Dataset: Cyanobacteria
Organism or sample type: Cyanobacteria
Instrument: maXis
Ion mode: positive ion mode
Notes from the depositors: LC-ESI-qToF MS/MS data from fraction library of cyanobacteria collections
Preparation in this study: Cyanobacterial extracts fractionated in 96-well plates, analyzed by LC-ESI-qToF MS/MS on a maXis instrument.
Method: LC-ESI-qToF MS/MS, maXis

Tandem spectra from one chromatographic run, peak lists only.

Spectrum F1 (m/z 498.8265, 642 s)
strong (>30%): 226.9497 362.9228
medium (5-30%): 90.9760 158.9627 184.8885 227.9543 230.9249 252.8794 276.1171 282.3077 362.9729 430.9172 455.1268 455.3136 462.7353 463.2719 463.7931 482.2575 495.5688 496.3242 496.5520 496.8141

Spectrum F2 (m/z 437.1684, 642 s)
strong (>30%): 129.9991 149.0195 165.0109 216.9296 221.0725 256.2885 300.9667 301.1704 302.1726 320.8663 329.1752 357.1451 371.1498 421.3483 434.2855 435.1714 435.2240 435.2872

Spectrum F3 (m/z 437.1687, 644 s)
strong (>30%): 184.8898 222.1326 228.1994 229.2646 231.9629 232.8941 267.1515 298.9745 299.8352 300.9663 362.9172 369.0800 371.2314 375.2676 397.0836 397.2383 397.9881 420.3640 434.2872 434.3416 435.1850 435.2947

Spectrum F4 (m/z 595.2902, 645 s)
strong (>30%): 148.9225 149.0900 158.9663 174.0876 226.9479 232.1331 252.8739 296.3387 314.2798 510.2820 589.8705 593.4486 593.6597
medium (5-30%): 129.9856 144.0365 165.0954 217.1085 320.8607 412.9649 523.2859 525.2881 527.2990

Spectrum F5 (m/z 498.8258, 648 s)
strong (>30%): 226.9495
medium (5-30%): 158.9623 160.9690 175.0500 184.0962 184.8904 227.9512 320.8630 335.9777 362.9221 363.9255 388.8714 401.9388 429.3050 430.9070 433.1379 455.3119 463.2872 495.5630 496.5463 496.5672 497.2402

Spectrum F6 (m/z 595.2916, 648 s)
strong (>30%): 133.9876 158.9658 165.0743 171.0533 184.8845 226.9533 252.8718 268.2872 283.2638 320.8644 324.8636 325.0609 430.9129 441.2922 442.3001 458.8557 458.9537 484.1850 526.8128 592.8829 593.2511 593.3809

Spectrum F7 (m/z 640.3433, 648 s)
strong (>30%): 226.9496 236.9834 265.9626 283.2593 284.9037 301.2144 311.2947 389.7699 394.0318 436.9352 437.1639 498.9142 503.1630 573.3475 576.3673 603.3743 606.3740 621.4199 637.3573 637.9711 638.4679 638.7026

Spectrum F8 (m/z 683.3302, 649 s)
strong (>30%): 210.1489 226.9531 228.9572 243.9349 286.8181 312.2926 320.1793 366.2944 441.2979 545.8107 557.0335 574.8449 599.2859 614.1159 614.3260 615.3641 641.4591 667.5562 680.4891 681.2750 681.4167 681.4630

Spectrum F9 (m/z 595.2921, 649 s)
strong (>30%): 120.9842 128.9528 139.0697 157.0451 158.9634 184.8882 197.9682 226.9458 227.9557 253.8823 374.8857 388.8594 484.8548 493.5602 499.3635 503.2884 509.2630 525.2856 525.8774 526.2800 558.3398 574.4109

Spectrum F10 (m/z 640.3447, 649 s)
strong (>30%): 107.9650 122.1051 226.9461 239.9332 255.2283 282.3071 283.2609 284.2654 311.2906 311.9283 364.9248 372.9812 393.2150 437.8885 439.8684 441.3009 469.1724 473.1242 522.2835 569.3170 621.4203 637.3681

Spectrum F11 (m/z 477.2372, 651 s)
strong (>30%): 107.0677 107.9652 130.9900 135.0005 187.0945 242.2878 256.2659 270.9635 279.0540 304.2164 327.1960 360.8695 441.2952 473.9734 474.1073 474.3095 475.0904 477.2332
medium (5-30%): 475.2733

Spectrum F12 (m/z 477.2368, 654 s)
strong (>30%): 125.1293 129.9831 134.9960 145.9025 216.9205 226.9493 228.2716 235.1313 238.9114 242.2785 338.9609 433.3292 439.0931 441.2644 441.7697 459.3073 461.2892 465.2249 474.8113 475.3212 475.3314 475.4755

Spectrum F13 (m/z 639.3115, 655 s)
strong (>30%): 119.0854 140.9720 175.9516 198.0437 225.1077 226.9564 227.9556 228.9601 243.0840 283.2597 284.2617 348.2881 355.2141 362.9147 447.8917 492.3055 553.2969 569.3130 573.3192 604.3231 636.5048 636.6252

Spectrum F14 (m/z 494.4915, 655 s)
strong (>30%): 158.9634 226.9490 270.3144 455.3124 492.5419
medium (5-30%): 139.1189 166.0908 205.0744 216.7854 271.3202 294.9350 362.9181 430.9007 454.3109 455.3633 463.2763 487.8039 491.7835 492.0539 492.3320 492.8840 494.4888

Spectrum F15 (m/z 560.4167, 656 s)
strong (>30%): 151.9706 157.0081 226.9470 237.0699 264.2652 271.2128 291.2196 335.8766 345.1509 352.8821 357.0060 362.9480 371.1897 422.8854 503.5128 513.1082 524.8662 525.3860 529.8146 557.4402 558.3290 558.4451

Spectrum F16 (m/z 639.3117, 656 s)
strong (>30%): 133.0844 226.9501 229.0691 238.9086 265.9579 283.2639 284.2591 288.9186 303.0172 308.9653 310.9235 311.2885 353.1704 362.9265 419.2149 430.9333 438.5101 465.3327 472.2039 504.9258 569.3195 637.3130

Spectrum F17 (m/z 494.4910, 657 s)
strong (>30%): 226.9509 455.3160
medium (5-30%): 149.0195 158.9675 215.0873 216.9179 231.7784 270.9835 328.1219 362.9290 378.8148 424.2326 426.2267 437.2319 452.4817 455.1360 455.3900 462.7739 463.2704 471.7889 491.3016 492.5520

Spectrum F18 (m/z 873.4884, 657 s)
strong (>30%): 226.9521 430.9192 441.2922 455.3088 456.3144
medium (5-30%): 158.9645 172.1120 265.9618 270.9900 282.2509 294.9358 315.1522 362.9361 441.1724 442.2960 443.3078 447.9771 457.3254 490.8598 498.9048 561.3447 594.2760

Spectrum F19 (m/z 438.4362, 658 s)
strong (>30%): 158.9591 184.8917 214.2656 215.2541 232.9708 236.9908 315.1588 360.9387 368.9512 371.1614 436.5299

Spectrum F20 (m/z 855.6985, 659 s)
strong (>30%): 226.9501 441.2932 442.2931 757.5955
medium (5-30%): 135.0016 243.9396 252.8838 265.9614 274.1705 311.1276 336.9356 343.2284 362.9283 431.3985 438.5023 455.3018 583.8678 634.8823 722.8062 758.5813 842.6647 853.5882

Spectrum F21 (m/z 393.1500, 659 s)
strong (>30%): 116.0524 121.1092 158.9609 167.0311 177.1126 181.0881 186.8906 226.9510 259.9198 279.1606 303.2215 363.1868 389.2567 391.0921 391.1472 391.2068

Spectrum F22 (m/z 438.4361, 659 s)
strong (>30%): 142.0565 172.1119 258.0914 264.1876 265.9596 270.3189 287.1491 301.1669 315.1584 323.0453 371.1656 374.1665 418.1930 419.3779 435.2744 436.2879

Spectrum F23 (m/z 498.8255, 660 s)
strong (>30%): 226.9506 455.3125 456.3145
medium (5-30%): 158.9645 175.0140 181.1685 227.9527 287.1457 292.0078 294.9370 307.0168 355.2150 362.9248 409.7925 432.9073 441.3019 452.4868 455.1204 455.3815 495.5667 496.5470 497.2465

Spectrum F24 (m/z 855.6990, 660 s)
strong (>30%): 441.2948 757.5888
medium (5-30%): 131.0721 184.8886 226.9511 242.9203 243.9373 315.1572 362.9783 427.2567 438.4982 442.2962 455.3016 501.3511 573.4207 573.4731 647.8968 651.8560 758.5985 759.5997 853.1664 853.5931

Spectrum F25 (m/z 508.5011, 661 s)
strong (>30%): 226.9503 256.2628 256.2975 441.2935 442.2946 505.5389 506.3189
medium (5-30%): 130.1578 243.1216 257.2575 270.2827 291.2328 303.8660 306.8954 327.2016 421.2151 437.2341 439.1464 465.3837 471.1101 492.5447 506.5695

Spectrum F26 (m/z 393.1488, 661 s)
strong (>30%): 158.9686 190.0892 257.0756 258.2030 261.1098 290.1541 328.0891 347.1236 359.2347 390.2265 390.3208 391.1507 391.2395 391.2688

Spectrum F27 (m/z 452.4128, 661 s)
strong (>30%): 127.1091 142.1322 155.0742 171.0042 176.0179 221.0782 226.9627 256.2594 312.3246 313.1797 316.1621 371.1562 386.1729 393.1997 413.2633 415.2681 449.1988 449.2367 449.2751 450.2117 450.3845

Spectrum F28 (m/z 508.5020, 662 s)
strong (>30%): 230.1152 256.2586 285.3144 437.2380 439.1523 441.2953 442.3002 506.5325 506.5531
medium (5-30%): 121.0982 133.0798 214.1166 240.2698 245.0274 256.2985 284.2940 381.1924 408.7821 438.1600 441.1346 505.7964 506.3648

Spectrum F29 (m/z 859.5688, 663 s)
strong (>30%): 441.2982 757.5886 758.5913
medium (5-30%): 226.9488 320.8621 377.2607 396.2280 430.9138 438.4995 439.5017 442.3015 442.3465 443.3000 502.3499 518.9840 583.8802 634.8688 651.8493 759.5971 831.8793 841.6772 857.6072

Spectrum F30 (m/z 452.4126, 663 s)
strong (>30%): 153.1600 201.2040 221.0458 225.0664 226.9449 228.2357 229.2317 254.1460 259.0416 267.1322 270.2764 289.1824 301.1772 315.0736 319.1412 371.1742 372.1677 393.2039 413.2152 413.2534 419.3371 428.2624

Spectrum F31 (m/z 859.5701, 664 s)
strong (>30%): 226.9492 441.2950 757.5923 758.5966
medium (5-30%): 158.9661 207.0980 265.9561 294.9377 315.1493 362.9249 391.2924 438.5057 440.5118 442.2960 443.2978 444.8573 573.4781 583.8834 588.5269 600.1735 759.5845 857.5861

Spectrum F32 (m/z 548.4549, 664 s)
strong (>30%): 171.0588 200.0978 226.9550 264.2617 265.9593 317.9158 343.1168 377.2669 377.3481 378.1602 389.2288 410.9005 441.3072 465.2678 481.2552 482.2592 512.8327 530.8862 536.3005 545.3734 545.5883 546.2252

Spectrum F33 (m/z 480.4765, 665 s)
strong (>30%): 441.2949 442.3052
medium (5-30%): 127.1493 149.0945 156.1463 177.1069 196.2112 206.9279 224.9347 226.9451 242.9259 256.2610 264.9962 347.1714 373.2079 381.2732 434.3441 438.3591 446.7893 452.4851 477.3055 477.3360

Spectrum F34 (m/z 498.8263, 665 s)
strong (>30%): 226.9494 452.4771 455.3097
medium (5-30%): 158.9637 227.9477 259.1339 289.1277 296.0262 359.2042 362.9242 363.9267 397.1665 427.1505 430.9144 452.4047 453.4808 454.6632 456.3131 457.3190 495.5659 496.2414 496.5670

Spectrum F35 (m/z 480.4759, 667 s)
strong (>30%): 127.1429 149.0212 441.2929 442.3023 477.3026
medium (5-30%): 144.0723 166.0913 189.0923 190.0237 229.1716 259.0738 276.1503 311.1968 314.0848 337.1542 412.1605 413.2519 433.3278 443.2144 474.2903 476.3031 478.1635

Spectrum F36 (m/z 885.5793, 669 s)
strong (>30%): 455.3130 456.3110
medium (5-30%): 158.9617 226.9501 227.1986 229.2113 239.2384 270.9678 271.1610 354.8860 445.3459 500.3891 509.5326 524.8311 527.3685 547.2181 599.4837 629.8790 783.6102 784.6191 815.5092 881.5010

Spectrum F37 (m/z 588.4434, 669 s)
strong (>30%): 97.1016 173.0763 177.1092 201.1056 226.9542 270.9872 331.1063 336.9282 374.1902 388.8533 447.2791 453.1304 454.8856 455.3168 456.8374 525.2886 554.3763 554.8823 569.0276 573.3971 585.4783 586.5175

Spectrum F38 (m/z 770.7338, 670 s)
strong (>30%): 158.9620 226.9499 362.9282 430.9129 498.8991 566.8923 634.8763
medium (5-30%): 148.0764 227.9506 265.9646 270.9282 294.9397 379.2028 397.2077 434.8062 474.9542 474.9846 492.8022 632.3728 702.9376 766.0032 767.5165

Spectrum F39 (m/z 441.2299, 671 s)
strong (>30%): 438.5022 439.5041
medium (5-30%): 415.7519 438.2398 439.2458 439.2751
weak (<5%): 155.1440 163.0744 198.1146 203.1138 214.2512 265.9651 285.9034 299.1578 307.1848 362.3310 372.1559 386.8625 401.2748 405.1503 439.2145 439.3154

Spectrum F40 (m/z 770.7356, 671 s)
strong (>30%): 226.9502 362.9277 634.8687
medium (5-30%): 158.9653 261.0700 265.9597 286.0280 294.9295 390.9472 430.9109 439.1611 498.9089 503.2458 525.8203 554.7854 566.8944 568.8900 584.4809 635.8870 702.8628 703.8611 746.9590

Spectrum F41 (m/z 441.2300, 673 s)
strong (>30%): 438.5023 439.5067
medium (5-30%): 132.9908 142.0926 158.9694 226.9608 265.9865 315.2108 371.1645 372.1769 375.2425 437.2313 438.2416 438.8117 439.2598
weak (<5%): 171.0050 189.0929 193.1668 217.1092 236.9912 281.1366 439.1833

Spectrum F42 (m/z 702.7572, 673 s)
strong (>30%): 158.9644 226.9501 362.9312 430.9136
medium (5-30%): 95.0792 108.0794 158.9846 175.9501 228.9525 265.9541 273.1045 495.8356 498.9012 499.9314 566.8965 568.9006 641.5436 669.4676 669.9734 699.4825 699.5646 700.7725

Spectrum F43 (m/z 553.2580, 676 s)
strong (>30%): 497.2797 498.2830 551.3542
medium (5-30%): 111.1121 173.0743 284.0763 287.1486 441.2138 442.2104 452.0894 462.1630 482.2614 499.3747 503.0497 508.5404 509.5465 510.5501 540.3602 550.2522 550.6269 551.6245 553.2499

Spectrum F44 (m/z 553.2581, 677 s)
strong (>30%): 497.2774 498.2782 508.5472 509.5451 551.3547
medium (5-30%): 107.0703 122.0948 158.9619 168.0413 226.9571 243.9394 254.2771 255.2679 379.9245 386.1512 441.2108 482.7969 499.2820 537.5479 550.6283 551.0514 551.6348

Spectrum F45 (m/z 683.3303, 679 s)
strong (>30%): 158.9670 189.0849 194.0778 195.1409 226.9510 235.0900 243.9459 265.9543 288.2777 347.1627 357.1618 414.9096 457.2852 463.2898 495.2784 613.3394 614.3618 618.5094 625.4388 669.3459 679.5151 680.1324

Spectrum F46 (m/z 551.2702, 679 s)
strong (>30%): 481.2579 508.5457
medium (5-30%): 134.9970 159.0047 184.8895 198.9871 214.1555 226.9501 228.2338 261.1286 287.1471 304.2459 317.1482 381.3147 477.5175 482.2699 486.7972 497.2810 503.2504 508.4967 509.5508 548.3273

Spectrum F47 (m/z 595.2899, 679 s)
strong (>30%): 133.0827 158.9588 174.9435 200.0945 226.9493 243.1202 256.9718 320.8619 327.0862 362.9330 388.8582 420.4277 430.9221 441.3667 463.8938 464.5240 509.2757 523.2789 525.2938 592.5595 593.3589 593.6558

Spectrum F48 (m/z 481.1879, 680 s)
strong (>30%): 243.9448 441.2995 442.3028
medium (5-30%): 121.0724 158.9594 168.1755 194.0555 230.2490 260.9323 290.6980 346.9659 370.9457 416.1098 433.2940 434.0109 437.3958 446.2832 476.7608 478.2913 478.5568 479.1533 479.2627

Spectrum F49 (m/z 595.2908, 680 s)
strong (>30%): 126.0643 141.0580 226.9500 294.9454 320.8701 362.9396 388.8578 525.2958 593.3160 593.5009
medium (5-30%): 158.9619 216.9363 219.0632 271.1384 430.9108 524.8362 525.9490 526.3232 578.6951 587.4008 592.9983 593.3729

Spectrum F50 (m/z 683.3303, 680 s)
strong (>30%): 150.1297 227.0777 227.1947 243.9425 265.9606 273.1407 320.9650 353.3737 362.9314 383.2478 400.7377 478.1651 481.8749 515.2893 526.3416 543.9423 614.3482 635.3196 665.4079 681.3898 681.5452 681.6985

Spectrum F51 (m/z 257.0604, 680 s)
strong (>30%): 151.0894 171.1143 187.0546 218.1600 242.1465 255.1091 255.1819

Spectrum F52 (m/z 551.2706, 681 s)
strong (>30%): 508.5411
medium (5-30%): 130.1630 158.9619 161.1064 206.1542 256.2598 305.1521 312.2839 330.2531 333.2139 356.3835 464.5136 467.1862 472.9712 481.2641 509.5501 520.3332 548.3661 548.5275 548.5742 549.3065 549.4355

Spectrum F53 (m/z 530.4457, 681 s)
strong (>30%): 226.9507 313.2664 362.9272
medium (5-30%): 197.9814 228.9523 310.0093 325.0627 326.9597 328.9343 363.1452 392.9567 395.2239 395.7303 403.1627 404.2621 462.8736 497.3184 498.8104 521.3635 526.8524 527.3932 528.3386

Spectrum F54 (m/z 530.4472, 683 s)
strong (>30%): 226.9507
medium (5-30%): 155.0650 158.9690 167.1911 231.0859 256.9683 265.9540 313.2655 313.2902 361.1962 362.9207 371.2407 393.2132 419.2448 432.9212 455.3098 469.7941 496.2986 510.4960 527.2926 528.2972 528.4294

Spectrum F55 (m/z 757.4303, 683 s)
strong (>30%): 158.9639 529.2760 566.9070 624.8494 624.9405 754.5133 755.4597
medium (5-30%): 257.0735 257.1246 265.9669 266.0124 284.8159 307.1573 337.0967 357.1501 447.9112 488.1364 558.3665 680.0329 689.5875 753.4112 755.8450

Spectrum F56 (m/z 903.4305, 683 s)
strong (>30%): 226.9501
medium (5-30%): 158.9672 277.2202 294.9348 300.2054 362.9222 369.8925 419.2815 424.1848 430.9083 455.3062 469.3267 469.9252 481.5646 492.2604 519.2330 634.8768 770.8497 899.5759 899.6296 899.6926 901.5955

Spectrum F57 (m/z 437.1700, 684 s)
strong (>30%): 91.0578 167.0340 175.9973 184.8843 185.8885 186.2197 187.2203 243.1968 265.1495 267.1003 293.1826 294.2124 300.9639 301.1641 304.9778 353.1150 371.1676 373.3094 406.2204 434.7482 435.2269 435.2985

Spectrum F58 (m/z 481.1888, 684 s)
strong (>30%): 441.2954 442.2986
medium (5-30%): 107.9655 145.0246 150.0344 158.9691 165.0879 227.1133 243.9390 257.2646 293.1008 297.3195 342.9740 346.0504 407.0790 440.3002 443.3156 465.5139 474.3041 478.2904 478.7953 479.1829

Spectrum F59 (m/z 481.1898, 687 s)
strong (>30%): 102.0934 441.2972 442.2968
medium (5-30%): 111.1520 189.0489 216.9214 226.9541 242.2890 284.2911 314.0872 315.1805 333.2135 395.1249 396.1381 404.2661 409.2058 415.2858 420.9002 433.2770 443.3704 479.3676 479.4751

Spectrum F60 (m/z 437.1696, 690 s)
strong (>30%): 131.0039 133.0868 156.0771 172.1147 213.2472 250.1684 301.1685 308.8991 336.2599 339.1411 352.0125 371.1642 373.2514 388.8576 400.9477 419.2030 433.2721 434.2887 434.3264 435.1543 435.2148 435.2909

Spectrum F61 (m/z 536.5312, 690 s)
strong (>30%): 108.0853 265.9595 284.3257 469.3309 494.5221 533.3601
medium (5-30%): 129.9839 141.1261 158.9639 212.2372 226.9466 268.2980 269.0383 282.3195 315.7524 401.9333 465.5005 471.8001 511.3433 534.3827 534.5654 534.6255

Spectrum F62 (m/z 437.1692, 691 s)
strong (>30%): 116.0631 184.8967 186.8825 201.9187 226.9480 235.0248 252.8726 255.9223 261.1242 284.2914 291.1856 301.1682 367.2212 368.3927 371.1601 372.1794 420.3768 434.1958 434.2497 434.2829 435.2334 435.2966

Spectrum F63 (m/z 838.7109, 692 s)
strong (>30%): 226.9500 430.9121 702.8661
medium (5-30%): 141.1284 227.9499 265.9677 266.9665 294.9402 325.0777 362.9244 459.2110 498.9091 566.8868 566.9497 592.8072 634.8740 657.2391 751.9308 771.4872 773.3049 835.5564 836.0626
